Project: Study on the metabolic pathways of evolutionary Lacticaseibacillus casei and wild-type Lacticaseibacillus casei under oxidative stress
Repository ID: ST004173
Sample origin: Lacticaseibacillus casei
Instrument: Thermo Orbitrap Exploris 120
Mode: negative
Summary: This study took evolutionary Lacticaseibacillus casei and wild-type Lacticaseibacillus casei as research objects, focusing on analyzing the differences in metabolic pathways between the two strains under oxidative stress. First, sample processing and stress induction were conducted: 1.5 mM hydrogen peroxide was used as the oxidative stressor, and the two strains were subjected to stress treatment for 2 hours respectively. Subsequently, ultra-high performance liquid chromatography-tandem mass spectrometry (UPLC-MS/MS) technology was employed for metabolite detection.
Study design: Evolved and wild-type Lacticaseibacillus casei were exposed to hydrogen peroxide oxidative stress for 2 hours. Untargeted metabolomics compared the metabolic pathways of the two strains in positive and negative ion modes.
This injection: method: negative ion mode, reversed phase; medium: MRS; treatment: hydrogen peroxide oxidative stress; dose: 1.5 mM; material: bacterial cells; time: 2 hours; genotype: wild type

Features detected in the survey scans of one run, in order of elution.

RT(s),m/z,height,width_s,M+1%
1,102.949,1.0e6,2,-
1,112.999,4.8e5,2,-
2,101.024,1.3e6,29,-
2,96.960,8.5e5,3,-
3,75.009,3.2e6,4,-
3,129.019,6.1e5,3,-
3,112.999,4.9e5,2,-
4,146.939,3.4e6,5,-
5,117.019,7.3e5,3,-
5,112.999,4.3e5,1,-
5,96.960,9.1e5,8,-
6,99.009,4.1e5,4,-
6,102.949,1.0e6,6,-
6,115.040,5.1e5,2,-
7,146.939,3.3e6,2,-
8,91.004,1.1e6,11,-
8,99.009,4.2e5,8,-
8,131.035,4.2e5,4,9
8,112.999,5.5e5,4,-
9,72.993,7.4e5,2,-
9,146.939,3.3e6,5,-
9,88.004,6.0e5,3,-
10,129.019,6.3e5,8,-
10,115.040,5.1e5,1,-
12,72.993,8.6e5,3,-
12,75.009,3.2e6,7,-
12,96.960,8.6e5,4,-
12,102.949,9.3e5,3,-
12,129.019,6.3e5,2,-
12,112.999,4.9e5,7,-
12,100.004,4.8e5,2,-
13,91.004,1.1e6,4,4
14,75.009,3.0e6,3,-
14,146.939,3.2e6,1,-
14,117.019,7.6e5,9,-
14,115.040,5.4e5,8,-
15,72.993,8.5e5,3,-
15,88.004,6.3e5,9,-
16,146.939,3.2e6,1,-
16,102.949,9.8e5,2,-
16,96.960,7.5e5,5,-
16,91.004,1.2e6,2,-
17,112.986,5.5e5,2,-
17,75.009,3.2e6,4,-
17,72.993,1.0e6,1,-
17,100.004,5.3e5,5,-
17,112.999,4.5e5,3,-
18,146.939,3.3e6,4,-
18,72.993,7.6e5,4,-
19,112.999,4.4e5,4,-
20,96.960,7.6e5,2,-
20,91.004,1.0e6,3,-
20,100.004,4.2e5,1,-
20,75.009,3.1e6,2,-
20,117.019,7.1e5,5,-
25,72.993,6.1e5,3,-
25,91.004,1.0e6,2,-
26,115.040,5.3e5,13,-
27,91.004,9.9e5,2,-
27,146.939,3.0e6,1,-
28,197.808,1.0e6,3,-
28,199.805,5.1e5,3,-
28,195.811,8.5e5,3,-
28,117.019,7.1e5,13,-
28,96.960,6.7e5,3,-
28,146.939,2.9e6,2,-
28,160.842,2.4e6,5,-
28,162.839,2.2e6,5,-
28,187.861,9.1e5,3,4
28,164.836,7.9e5,5,-
29,205.840,9.4e5,3,-
29,207.837,9.2e5,3,-
29,215.869,8.6e5,3,-
29,217.866,5.1e5,3,-
29,294.880,8.0e5,2,-
30,72.993,7.9e5,6,-
30,170.833,5.6e5,2,-
30,320.886,1.2e6,3,11
30,203.005,7.8e5,3,-
30,275.906,7.1e5,3,-
30,218.982,5.8e5,3,-
30,306.906,5.0e5,3,-
30,100.004,4.5e5,2,-
30,148.950,1.9e6,3,14
31,164.927,8.9e5,3,-
31,176.960,4.2e5,3,-
31,378.907,4.2e5,3,-
31,262.930,3.4e6,3,30
31,130.984,2.4e6,3,14
31,500.920,2.0e6,2,-
31,114.989,1.5e6,3,15
31,392.888,1.2e6,2,34
31,472.925,7.8e5,2,-
31,376.910,6.1e5,3,-
31,474.923,6.0e5,2,35
31,646.855,5.9e5,2,66
31,112.999,4.8e5,13,-
31,422.886,4.4e5,2,21
31,278.908,1.9e6,3,-
31,244.964,1.2e6,2,28
31,502.918,1.1e6,2,45
31,501.921,1.1e6,2,-
31,276.953,9.6e5,3,-
31,618.860,9.2e5,2,-
31,280.905,8.6e5,3,20
31,602.883,8.1e5,2,-
31,531.873,7.2e5,2,-
31,564.828,7.1e5,2,32
31,435.867,7.1e5,2,-
31,620.859,6.8e5,2,33
31,662.832,6.7e5,2,49
31,604.881,6.4e5,2,41
31,504.880,6.3e5,2,32
31,314.900,6.1e5,2,-
31,488.902,5.9e5,2,46
31,634.837,5.7e5,2,40
31,408.865,5.6e5,3,-
31,630.878,5.4e5,2,-
31,603.884,5.1e5,2,-
31,776.813,4.9e5,1,72
31,520.893,4.7e5,2,30
31,473.926,4.6e5,2,-
31,536.868,4.4e5,2,-
31,506.869,4.3e5,2,48
31,760.836,4.1e5,2,-
31,762.835,4.1e5,1,-
31,423.841,4.0e5,2,-
31,433.870,3.3e6,2,-
31,417.892,3.2e6,2,-
31,434.870,2.6e6,3,-
31,146.961,2.6e6,3,-
31,548.852,2.5e6,2,38
31,293.883,2.0e6,3,29
31,305.909,1.7e6,3,-
31,547.850,1.5e6,2,-
31,563.828,1.1e6,2,-
31,449.847,1.0e6,2,-
31,178.949,8.5e5,3,-
31,292.930,8.1e5,3,-
31,312.903,7.4e5,3,-
31,619.861,6.6e5,2,-
31,406.910,6.4e5,2,25
32,145.942,2.5e6,3,-
32,316.100,6.2e5,2,-
32,309.861,4.8e5,2,-
32,308.907,4.5e5,3,-
32,503.017,2.6e6,1,38
32,518.994,1.7e6,1,32
32,487.040,1.4e6,1,42
32,533.970,7.5e5,1,-
32,334.865,7.0e5,2,-
32,101.952,6.1e5,2,-
32,179.903,5.7e5,2,-
32,534.971,5.5e5,1,-
32,648.952,5.5e5,1,-
32,517.993,5.0e5,1,-
32,275.056,3.1e6,1,-
32,389.037,3.0e6,1,26
32,202.120,2.1e6,2,11
32,290.032,2.0e6,1,-
32,206.973,1.6e6,1,-
32,178.978,1.6e6,1,-
32,405.014,1.4e6,1,-
32,375.126,1.4e6,1,25
32,404.013,1.1e6,1,-
32,245.063,9.6e5,1,-
32,333.142,6.7e5,2,-
32,291.051,6.5e5,1,-
32,470.904,5.9e5,1,-
32,275.073,5.9e5,1,-
32,291.028,5.5e5,1,-
32,260.126,4.7e5,2,-
32,419.990,4.6e5,1,-
32,347.157,4.2e5,2,-
32,364.173,4.1e5,2,-
33,327.066,3.2e6,1,-
33,287.085,2.2e6,1,-
33,211.084,1.8e6,2,-
33,356.924,1.8e6,1,-
33,303.063,1.5e6,1,-
33,216.136,1.4e6,2,-
33,293.136,1.4e6,2,-
33,230.126,1.4e6,2,-
33,340.946,1.1e6,1,-
33,161.093,1.1e6,2,-
33,457.024,1.1e6,1,-
33,274.141,9.8e5,2,-
33,232.130,9.5e5,2,-
33,246.146,9.0e5,2,-
33,222.038,7.2e5,1,-
33,323.146,7.0e5,2,-
33,299.023,6.7e5,1,-
33,378.188,5.4e5,2,-
33,473.002,5.4e5,1,-
33,217.120,5.0e5,3,-
33,284.020,4.5e5,1,-
33,469.204,4.5e5,2,-
33,331.163,4.2e5,1,-
33,571.004,4.1e5,1,-
33,395.054,1.7e6,1,-
33,355.072,1.7e6,1,-
33,411.031,1.3e6,1,-
33,225.099,1.2e6,3,-
33,371.050,9.7e5,1,-
33,257.919,9.2e5,1,-
33,239.115,8.1e5,4,-
33,264.147,7.5e5,2,-
33,284.123,5.5e5,2,-
33,309.167,4.5e5,1,-
33,336.030,4.3e5,1,-
33,310.931,2.2e6,1,-
33,463.042,1.4e6,1,-
33,423.060,1.1e6,1,-
33,430.929,1.1e6,1,-
33,479.018,1.1e6,1,-
33,393.894,9.0e5,1,-
33,270.107,8.4e5,2,-
33,547.005,8.1e5,1,-
33,273.111,7.8e5,3,-
33,325.907,7.6e5,1,-
33,531.029,7.6e5,1,-
33,439.037,7.2e5,1,-
33,491.048,6.5e5,1,-
33,361.123,6.2e5,2,-
33,494.992,4.7e5,1,-
33,378.917,2.8e6,2,-
33,229.081,1.9e6,2,-
33,443.126,1.7e6,3,18
33,446.904,1.4e6,1,-
33,514.892,1.1e6,1,-
33,394.891,9.9e5,2,-
33,102.957,8.8e5,3,-
33,369.198,8.5e5,3,-
33,530.866,8.3e5,2,-
33,437.185,7.6e5,3,-
33,498.916,7.2e5,1,-
33,582.879,7.1e5,1,-
33,462.879,6.9e5,2,-
33,297.068,6.6e5,2,-
33,666.841,5.1e5,1,-
33,650.866,5.1e5,1,-
33,238.932,5.1e5,2,-
33,279.071,5.1e5,2,-
33,575.010,5.0e5,1,-
33,306.919,4.6e5,2,-
33,326.904,4.5e5,2,-
33,562.979,4.5e5,1,-
33,613.142,4.3e5,1,-
33,629.115,4.3e5,2,-
33,642.998,4.2e5,1,-
34,349.060,2.3e6,2,9
34,417.048,2.2e6,2,17
34,281.073,1.6e6,2,-
34,358.025,1.1e6,3,-
34,688.998,1.0e6,2,-
34,426.012,8.1e5,3,-
34,459.100,7.9e5,3,-
34,645.949,6.7e5,2,-
34,493.999,6.5e5,2,-
34,145.098,6.4e5,3,-
34,505.173,6.3e5,3,-
34,598.853,6.0e5,1,-
34,579.101,5.9e5,2,-
34,365.056,5.5e5,2,-
34,697.103,5.2e5,2,-
34,244.032,4.8e5,3,-
34,561.987,4.6e5,2,-
34,199.070,4.3e5,2,-
34,513.042,3.2e6,3,13
34,581.030,2.3e6,3,15
34,636.984,2.2e6,2,-
34,501.010,2.1e6,2,-
34,568.997,1.9e6,2,17
34,704.972,1.8e6,2,-
34,772.960,1.3e6,2,-
34,788.932,1.3e6,2,-
34,511.114,1.2e6,2,-
34,509.973,7.0e5,2,-
34,312.019,6.9e5,3,-
34,391.112,6.5e5,3,-
34,595.074,6.4e5,2,-
34,868.954,6.1e5,2,-
34,765.090,4.9e5,2,-
34,573.161,4.4e5,3,-
34,588.898,3.2e6,2,13
34,720.945,1.8e6,2,-
34,652.958,1.8e6,2,-
34,433.022,1.7e6,2,-
34,516.983,1.1e6,2,-
34,804.906,1.1e6,2,-
34,365.034,1.1e6,2,-
34,441.986,8.3e5,3,-
34,940.880,7.6e5,1,-
34,373.998,6.9e5,2,-
34,577.961,6.5e5,2,-
34,157.012,6.4e5,3,-
34,784.991,6.1e5,1,-
34,663.061,5.9e5,2,-
34,600.944,5.8e5,1,-
34,448.996,5.1e5,2,-
34,661.922,4.8e5,2,-
34,380.007,4.7e5,2,-
34,794.950,4.6e5,1,-
34,664.991,3.3e6,2,17
34,740.847,2.2e6,2,24
34,290.037,1.7e6,3,-
34,732.978,1.6e6,3,19
34,584.970,1.5e6,2,-
34,656.886,1.3e6,3,-
34,800.965,1.1e6,2,-
34,808.835,1.1e6,2,-
34,736.918,1.1e6,2,-
34,856.920,1.0e6,2,-
34,892.795,9.9e5,2,-
34,668.931,9.0e5,1,-
34,884.928,8.2e5,2,-
34,724.873,8.2e5,2,-
34,840.946,7.8e5,2,-
34,888.866,7.7e5,1,-
34,527.087,7.6e5,3,-
34,717.005,7.3e5,2,-
34,976.756,7.3e5,1,-
34,752.889,7.0e5,2,-
34,327.993,6.4e5,2,-
34,882.763,6.4e5,1,-
34,924.908,6.4e5,1,-
34,395.980,6.0e5,2,-
34,952.913,5.9e5,1,-
34,680.846,5.5e5,1,-
34,956.854,5.0e5,1,-
35,840.782,3.0e6,2,20
35,824.808,2.3e6,2,22
35,816.940,1.6e6,2,-
35,908.769,1.6e6,2,-
35,924.743,1.5e6,1,-
35,649.017,1.3e6,3,-
35,654.793,1.1e6,1,-
35,722.825,1.0e6,1,-
35,696.820,9.6e5,1,-
35,764.808,9.0e5,1,-
35,848.889,8.6e5,2,-
35,798.800,8.3e5,1,-
35,820.876,8.2e5,1,-
35,806.787,8.1e5,1,-
35,730.814,7.9e5,2,39
35,872.891,7.8e5,2,-
35,836.850,7.6e5,1,-
35,738.800,7.1e5,1,-
35,593.935,6.9e5,2,-
35,790.815,6.2e5,1,-
35,238.024,5.5e5,3,-
35,786.878,5.4e5,1,-
35,644.925,5.4e5,1,-
35,760.874,5.3e5,1,-
35,306.011,5.1e5,2,-
35,876.823,4.9e5,2,-
35,525.947,4.7e5,2,-
35,748.834,4.5e5,1,-
35,544.990,3.4e6,2,14
35,196.947,3.2e6,2,-
35,720.781,3.2e6,2,11
35,680.964,3.1e6,3,19
35,652.794,3.0e6,2,-
35,788.769,2.8e6,2,20
35,584.806,2.6e6,2,-
35,409.015,2.5e6,3,-
35,856.757,2.4e6,2,-
35,748.952,2.4e6,2,24
35,364.870,2.4e6,2,-
35,696.939,1.9e6,2,-
35,764.927,1.9e6,2,-
35,516.819,1.8e6,2,-
35,628.951,1.7e6,2,-
35,736.756,1.4e6,1,-
35,832.914,1.3e6,2,-
35,804.743,1.3e6,2,-
35,560.964,1.3e6,2,-
35,900.902,1.3e6,2,-
35,872.729,1.0e6,2,-
35,940.718,9.6e5,1,-
35,780.900,9.5e5,2,-
35,780.783,9.3e5,1,-
35,768.861,8.4e5,1,-
35,586.805,8.2e5,2,-
35,434.855,7.8e5,2,-
35,448.831,7.0e5,1,-
35,888.703,6.7e5,1,-
35,858.757,6.6e5,1,-
35,282.907,6.5e5,2,-
35,968.887,6.2e5,1,-
35,518.818,6.1e5,1,-
35,521.147,6.0e5,3,-
35,992.731,5.7e5,1,-
35,806.741,5.7e5,1,-
35,600.781,5.6e5,2,-
35,766.926,5.3e5,1,-
35,782.830,5.1e5,2,-
35,327.010,5.0e5,2,-
35,630.950,4.8e5,1,-
35,698.938,4.6e5,1,-
